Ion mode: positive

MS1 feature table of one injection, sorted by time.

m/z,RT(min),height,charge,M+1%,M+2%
468.458,14.99,3.1e1,-,-,-
674.649,14.99,2.5e1,-,-,-
676.672,14.99,2.2e1,-,-,-
495.472,14.99,2.2e1,-,-,-
483.472,14.99,1.6e1,-,-,-
536.517,15.00,7.7e1,-,-,-
223.988,15.00,7.4e1,-,-,-
138.975,15.00,3.2e1,-,-,-
571.513,15.00,1.5e1,-,-,-
566.562,15.01,5.4e1,-,-,-
554.562,15.01,4.2e1,-,-,-
504.458,15.01,2.6e1,-,-,-
624.639,15.01,2.6e1,-,-,-
567.557,15.01,2.4e1,-,-,-
516.455,15.01,1.8e1,-,-,-
552.544,15.02,5.1e1,-,-,-
568.574,15.02,4.6e1,-,-,-
558.499,15.02,3.3e1,-,-,-
664.663,15.02,3.3e1,-,-,-
547.513,15.02,2.5e1,-,-,-
692.687,15.02,1.6e1,-,-,-
478.432,15.03,2.5e1,-,-,-
438.404,15.03,1.7e1,-,-,-
653.670,15.03,1.6e1,-,-,-
124.964,15.03,1.5e1,-,-,-
608.599,15.04,4.4e1,-,-,-
650.648,15.04,3.6e1,-,-,-
602.559,15.04,3.4e1,-,-,-
100.962,15.04,2.0e1,-,-,-
545.477,15.04,1.3e1,-,-,-
590.566,15.04,5.5e1,-,-,-
592.584,15.04,5.3e1,-,-,-
578.551,15.04,5.0e1,-,-,-
621.612,15.04,3.0e1,-,-,-
476.431,15.04,1.8e1,-,-,-
594.588,15.05,6.1e1,-,-,-
145.956,15.05,5.3e1,-,-,-
142.991,15.05,3.9e1,-,-,-
568.582,15.05,3.9e1,-,-,-
553.547,15.05,2.4e1,-,-,-
500.508,15.05,2.0e1,-,-,-
589.547,15.05,2.0e1,-,-,-
302.899,15.05,1.5e1,-,-,-
706.719,15.05,1.4e1,-,-,-
550.533,15.06,6.6e1,-,-,-
617.582,15.06,2.9e1,-,-,-
511.513,15.06,2.5e1,-,-,-
466.268,15.06,2.3e1,-,-,-
559.497,15.06,2.3e1,-,-,-
313.902,15.06,1.9e1,-,-,-
536.518,15.07,7.6e1,1,42,-
243.885,15.07,7.0e1,-,-,-
508.492,15.07,6.8e1,-,-,-
554.553,15.07,4.7e1,-,-,-
165.991,15.07,4.1e1,-,-,-
284.916,15.07,3.2e1,-,-,-
521.487,15.07,2.6e1,-,-,-
115.966,15.08,6.8e1,-,-,-
512.522,15.08,5.5e1,-,-,-
544.481,15.08,3.6e1,-,-,-
535.506,15.08,2.9e1,-,-,-
658.624,15.08,2.7e1,-,-,-
507.467,15.08,2.2e1,-,-,-
103.954,15.08,1.9e1,-,-,-
102.093,15.08,1.4e1,-,-,-
540.548,15.09,6.1e1,-,-,-
608.613,15.09,6.0e1,-,-,-
509.486,15.09,3.7e1,-,-,-
678.685,15.09,3.0e1,-,-,-
600.540,15.09,2.8e1,-,-,-
575.528,15.09,2.3e1,-,-,-
591.566,15.09,2.3e1,-,-,-
714.678,15.09,2.0e1,-,-,-
675.663,15.09,1.8e1,-,-,-
606.597,15.09,5.8e1,-,-,-
532.483,15.09,4.6e1,-,-,-
614.556,15.09,3.2e1,-,-,-
509.493,15.09,2.9e1,-,-,-
573.514,15.09,2.0e1,-,-,-
700.668,15.09,1.8e1,-,-,-
144.984,15.10,6.4e1,-,-,-
618.594,15.10,4.9e1,-,-,-
138.979,15.10,4.1e1,-,-,-
518.474,15.10,3.6e1,-,-,-
539.181,15.10,3.4e1,-,-,-
628.584,15.10,2.6e1,-,-,-
704.706,15.10,2.5e1,-,-,-
579.579,15.10,2.4e1,-,-,-
547.503,15.10,2.4e1,-,-,-
241.879,15.10,2.1e1,-,-,-
527.553,15.10,2.1e1,-,-,-
481.466,15.10,2.1e1,-,-,-
634.625,15.11,5.9e1,1,43,-
114.015,15.11,2.8e1,-,-,-
311.252,15.11,2.7e1,-,-,-
570.483,15.11,2.2e1,-,-,-
302.893,15.11,1.9e1,-,-,-
691.708,15.11,1.6e1,-,-,-
507.258,15.12,5.2e1,1,24,-
608.602,15.12,5.2e1,-,-,-
541.551,15.12,3.1e1,-,-,-
478.442,15.12,2.7e1,-,-,-
146.984,15.12,2.6e1,-,-,-
454.428,15.12,2.0e1,-,-,-
186.981,15.13,6.5e1,-,-,-
636.632,15.13,4.6e1,-,-,-
672.636,15.13,3.0e1,1,63,-
661.643,15.13,2.7e1,-,-,-
605.575,15.13,2.5e1,-,-,-
313.910,15.13,2.4e1,-,-,-
670.646,15.13,2.1e1,-,-,-
671.617,15.13,1.4e1,-,-,-
480.458,15.14,4.4e1,-,-,-
600.543,15.14,3.0e1,-,-,-
690.681,15.14,2.6e1,-,-,-
178.985,15.14,1.4e1,-,-,-
158.965,15.14,1.3e1,-,-,-
620.610,15.15,6.8e1,-,-,-
546.500,15.15,5.9e1,-,-,-
572.515,15.15,4.1e1,-,-,-
623.617,15.15,3.1e1,-,-,-
504.452,15.15,2.9e1,-,-,-
516.444,15.15,2.2e1,-,-,-
611.640,15.15,2.2e1,-,-,-
502.427,15.15,1.8e1,-,-,-
458.467,15.15,1.3e1,-,-,-
535.500,15.15,4.0e1,-,-,-
616.586,15.15,3.9e1,-,-,-
490.434,15.15,1.8e1,-,-,-
481.444,15.15,1.5e1,-,-,-
447.247,15.16,6.4e1,1,31,-
526.520,15.16,4.9e1,-,-,-
142.991,15.16,4.8e1,-,-,-
117.959,15.16,2.6e1,-,-,-
507.471,15.16,2.4e1,-,-,-
465.258,15.17,7.3e1,-,-,-
100.012,15.17,6.6e1,-,-,-
597.608,15.17,2.9e1,-,-,-
156.990,15.17,2.2e1,-,-,-
552.540,15.18,6.9e1,-,-,-
664.664,15.18,4.9e1,-,-,-
518.471,15.18,4.2e1,-,-,-
101.010,15.18,3.8e1,-,-,-
589.540,15.18,2.6e1,-,-,-
100.959,15.19,2.6e1,-,-,-
603.560,15.19,2.5e1,-,-,-
178.992,15.19,1.9e1,-,-,-
494.470,15.20,5.8e1,-,-,-
138.976,15.20,5.0e1,-,-,-
506.467,15.20,4.7e1,-,-,-
650.657,15.20,4.1e1,-,-,-
492.461,15.20,4.1e1,-,-,-
245.876,15.20,3.4e1,-,-,-
702.695,15.20,2.0e1,-,-,-
483.459,15.20,1.7e1,-,-,-
568.571,15.20,6.0e1,-,-,-
512.515,15.20,5.2e1,-,-,-
532.491,15.20,5.0e1,-,-,-
101.508,15.20,4.2e1,-,-,-
567.570,15.20,3.9e1,-,-,-
443.332,15.20,2.0e1,-,-,-
270.093,15.20,1.6e1,-,-,-
226.952,15.20,1.2e1,-,-,-
610.620,15.21,6.0e1,-,-,-
482.471,15.21,5.4e1,-,-,-
595.596,15.21,3.2e1,-,-,-
497.479,15.21,2.7e1,-,-,-
183.966,15.21,2.4e1,-,-,-
302.897,15.21,1.7e1,-,-,-
440.427,15.21,1.4e1,-,-,-
469.445,15.21,1.3e1,-,-,-
634.628,15.22,6.3e1,-,-,-
540.541,15.22,6.1e1,-,-,-
165.992,15.22,5.1e1,-,-,-
596.606,15.22,5.1e1,-,-,-
551.529,15.22,3.8e1,-,-,-
558.490,15.22,3.7e1,-,-,-
523.498,15.22,3.7e1,-,-,-
167.988,15.22,1.7e1,-,-,-
113.515,15.22,1.5e1,-,-,-
604.584,15.23,6.1e1,1,55,-
572.523,15.23,5.0e1,-,-,-
369.296,15.23,4.9e1,-,-,-
515.356,15.23,4.0e1,-,-,-
649.639,15.23,2.8e1,-,-,-
137.964,15.23,1.9e1,-,-,-
505.449,15.23,1.6e1,-,-,-
138.979,15.24,3.8e1,-,-,-
561.514,15.24,3.7e1,-,-,-
688.670,15.24,3.4e1,-,-,-
245.886,15.24,3.3e1,-,-,-
678.672,15.24,2.6e1,-,-,-
582.586,15.25,5.1e1,-,-,-
537.518,15.25,4.5e1,-,-,-
484.485,15.25,4.4e1,-,-,-
577.544,15.25,3.7e1,-,-,-
614.558,15.25,3.2e1,-,-,-
597.612,15.25,2.9e1,-,-,-
114.017,15.25,2.4e1,-,-,-
668.598,15.25,1.5e1,-,-,-
532.478,15.25,4.2e1,-,-,-
549.517,15.25,3.8e1,-,-,-
541.186,15.25,3.0e1,-,-,-
495.468,15.25,2.7e1,-,-,-
689.685,15.25,2.3e1,-,-,-
615.572,15.25,2.2e1,-,-,-
677.675,15.25,2.0e1,-,-,-
657.610,15.25,1.9e1,-,-,-
548.524,15.26,7.3e1,-,-,-
622.624,15.26,6.7e1,-,-,-
145.955,15.26,5.9e1,-,-,-
644.610,15.26,4.1e1,-,-,-
539.531,15.26,3.3e1,-,-,-
635.635,15.26,2.6e1,-,-,-
673.637,15.26,2.5e1,-,-,-
443.325,15.26,1.8e1,-,-,-
458.465,15.26,1.3e1,-,-,-
608.608,15.27,7.2e1,-,-,-
602.560,15.27,5.5e1,-,-,-
527.230,15.27,4.5e1,-,-,-
125.968,15.27,1.8e1,-,-,-
301.139,15.27,1.3e1,-,-,-
498.501,15.28,4.9e1,-,-,-
591.564,15.28,4.3e1,-,-,-
609.603,15.28,4.3e1,-,-,-
619.605,15.28,3.8e1,-,-,-
530.467,15.28,3.2e1,-,-,-
603.551,15.28,3.2e1,-,-,-
628.591,15.28,3.0e1,-,-,-
647.624,15.28,2.5e1,-,-,-
490.427,15.28,2.0e1,-,-,-
510.506,15.29,7.5e1,-,-,-
596.611,15.29,5.9e1,-,-,-
618.601,15.29,5.8e1,-,-,-
646.630,15.29,5.5e1,-,-,-
471.325,15.29,5.3e1,-,-,-
609.624,15.29,3.1e1,-,-,-
690.668,15.29,3.0e1,-,-,-
178.989,15.29,1.4e1,-,-,-
496.485,15.30,6.8e1,-,-,-
144.984,15.30,6.5e1,-,-,-
624.640,15.30,6.3e1,-,-,-
558.512,15.30,3.9e1,-,-,-
484.483,15.30,3.7e1,-,-,-
138.975,15.30,3.5e1,-,-,-
595.605,15.30,3.2e1,-,-,-
700.681,15.30,2.6e1,-,-,-
516.454,15.30,2.1e1,-,-,-
718.720,15.30,1.5e1,-,-,-
507.264,15.31,7.1e1,-,-,-
512.507,15.31,6.2e1,-,-,-
565.552,15.31,5.5e1,-,-,-
482.467,15.31,5.2e1,-,-,-
480.450,15.31,4.2e1,-,-,-
607.595,15.31,3.9e1,-,-,-
533.485,15.31,2.6e1,-,-,-
450.401,15.31,2.3e1,-,-,-
110.015,15.31,2.1e1,-,-,-
629.572,15.31,1.7e1,-,-,-
716.691,15.31,1.6e1,-,-,-
540.549,15.31,7.2e1,-,-,-
600.549,15.31,3.8e1,-,-,-
575.527,15.31,3.4e1,-,-,-
645.605,15.31,3.0e1,-,-,-
103.956,15.31,2.1e1,-,-,-
100.958,15.31,2.0e1,-,-,-
712.650,15.31,1.9e1,-,-,-
634.633,15.32,6.6e1,-,-,-
506.472,15.32,5.7e1,-,-,-
549.518,15.32,4.4e1,-,-,-
525.516,15.32,3.8e1,-,-,-
436.385,15.32,1.7e1,-,-,-
165.990,15.33,4.2e1,-,-,-
558.500,15.33,3.9e1,-,-,-
664.663,15.33,3.8e1,-,-,-
509.489,15.33,3.7e1,-,-,-
601.554,15.33,2.9e1,-,-,-
452.415,15.33,2.9e1,-,-,-
640.653,15.33,2.4e1,-,-,-
147.938,15.33,1.5e1,-,-,-
722.686,15.33,1.3e1,-,-,-
634.622,15.34,7.6e1,-,-,-
608.600,15.34,6.2e1,-,-,-
660.644,15.34,4.4e1,-,-,-
607.604,15.34,4.1e1,-,-,-
559.129,15.34,3.8e1,-,-,-
226.950,15.34,2.3e1,-,-,-
560.514,15.35,7.3e1,-,-,-
672.636,15.35,3.7e1,-,-,-
470.469,15.35,3.2e1,-,-,-
670.624,15.35,2.7e1,-,-,-
284.905,15.35,2.4e1,-,-,-
693.701,15.35,2.0e1,-,-,-
588.551,15.36,5.9e1,-,-,-
546.507,15.36,5.9e1,-,-,-
610.625,15.36,5.0e1,-,-,-
609.612,15.36,3.9e1,-,-,-
456.453,15.36,2.5e1,-,-,-
103.960,15.36,2.2e1,-,-,-
744.726,15.36,1.6e1,-,-,-
156.995,15.36,1.5e1,-,-,-
427.296,15.36,6.0e1,-,-,-
658.617,15.36,3.9e1,-,-,-
631.598,15.36,3.3e1,-,-,-
504.459,15.36,3.0e1,-,-,-
702.676,15.36,3.0e1,-,-,-
617.582,15.36,2.4e1,-,-,-
453.778,15.36,2.2e1,-,-,-
102.508,15.36,1.3e1,-,-,-
632.605,15.37,6.3e1,-,-,-
582.583,15.37,5.6e1,-,-,-
563.539,15.37,5.2e1,-,-,-
537.512,15.37,4.7e1,-,-,-
692.683,15.37,3.7e1,-,-,-
696.654,15.37,2.4e1,-,-,-
601.546,15.37,2.0e1,-,-,-
156.988,15.37,2.0e1,-,-,-
338.335,15.37,1.6e1,-,-,-
224.991,15.37,1.5e1,-,-,-
638.650,15.38,4.7e1,-,-,-
142.991,15.38,4.1e1,-,-,-
555.573,15.38,3.9e1,-,-,-
617.595,15.38,2.9e1,-,-,-
516.463,15.38,2.4e1,-,-,-
559.504,15.38,2.0e1,-,-,-
728.712,15.38,1.5e1,-,-,-
338.345,15.38,1.2e1,-,-,-
580.581,15.39,7.8e1,-,-,-
520.486,15.39,6.6e1,-,-,-
622.616,15.39,6.2e1,-,-,-
662.651,15.39,6.1e1,-,-,-
628.576,15.39,3.8e1,-,-,-
656.593,15.39,3.2e1,-,-,-
114.014,15.39,2.5e1,-,-,-
529.251,15.39,2.2e1,-,-,-
657.617,15.39,1.9e1,-,-,-
469.463,15.39,1.7e1,-,-,-
245.876,15.40,2.6e1,-,-,-
698.640,15.40,2.6e1,-,-,-
110.018,15.40,2.4e1,-,-,-
675.658,15.40,2.2e1,-,-,-
571.592,15.40,1.4e1,-,-,-
507.261,15.41,7.5e1,-,-,-
593.584,15.41,4.9e1,-,-,-
313.274,15.41,3.3e1,-,-,-
569.579,15.41,3.1e1,-,-,-
612.536,15.41,2.8e1,-,-,-
103.951,15.41,1.9e1,-,-,-
464.426,15.41,1.8e1,-,-,-
559.382,15.41,1.3e1,-,-,-
539.541,15.42,5.9e1,-,-,-
511.501,15.42,3.9e1,-,-,-
547.502,15.42,3.7e1,-,-,-
589.540,15.42,3.4e1,-,-,-
513.513,15.42,3.0e1,-,-,-
611.618,15.42,3.0e1,-,-,-
226.953,15.42,2.4e1,-,-,-
493.461,15.42,2.1e1,-,-,-
117.965,15.42,2.1e1,-,-,-
284.911,15.42,1.9e1,-,-,-
136.022,15.42,1.4e1,-,-,-
660.634,15.42,5.1e1,-,-,-
586.531,15.42,4.9e1,-,-,-
652.664,15.42,4.3e1,-,-,-
716.691,15.42,2.5e1,-,-,-
604.571,15.43,7.2e1,-,-,-
623.632,15.43,4.4e1,-,-,-
664.671,15.43,4.1e1,-,-,-
141.954,15.43,3.1e1,-,-,-
573.518,15.43,2.8e1,-,-,-
495.470,15.43,2.2e1,-,-,-
565.549,15.44,5.7e1,-,-,-
662.661,15.44,4.7e1,-,-,-
544.489,15.44,4.1e1,-,-,-
700.662,15.44,2.5e1,-,-,-
657.603,15.44,2.0e1,-,-,-
718.694,15.44,1.9e1,-,-,-
484.489,15.45,4.9e1,-,-,-
678.696,15.45,3.2e1,-,-,-
137.964,15.45,1.6e1,-,-,-
113.516,15.45,1.3e1,-,-,-
186.979,15.46,5.6e1,-,-,-
532.487,15.46,5.3e1,-,-,-
525.521,15.46,5.0e1,-,-,-
642.592,15.46,4.8e1,-,-,-
680.700,15.46,2.7e1,-,-,-
490.448,15.46,2.1e1,-,-,-
531.465,15.46,2.1e1,-,-,-
539.201,15.46,1.7e1,-,-,-
627.548,15.46,1.6e1,-,-,-
579.570,15.47,5.1e1,-,-,-
549.513,15.47,4.9e1,-,-,-
556.584,15.47,2.9e1,-,-,-
639.660,15.47,2.6e1,-,-,-
476.429,15.47,1.9e1,-,-,-
256.912,15.47,1.3e1,-,-,-
596.609,15.47,6.7e1,-,-,-
572.526,15.47,4.8e1,-,-,-
677.667,15.47,2.8e1,-,-,-
301.143,15.47,1.7e1,-,-,-
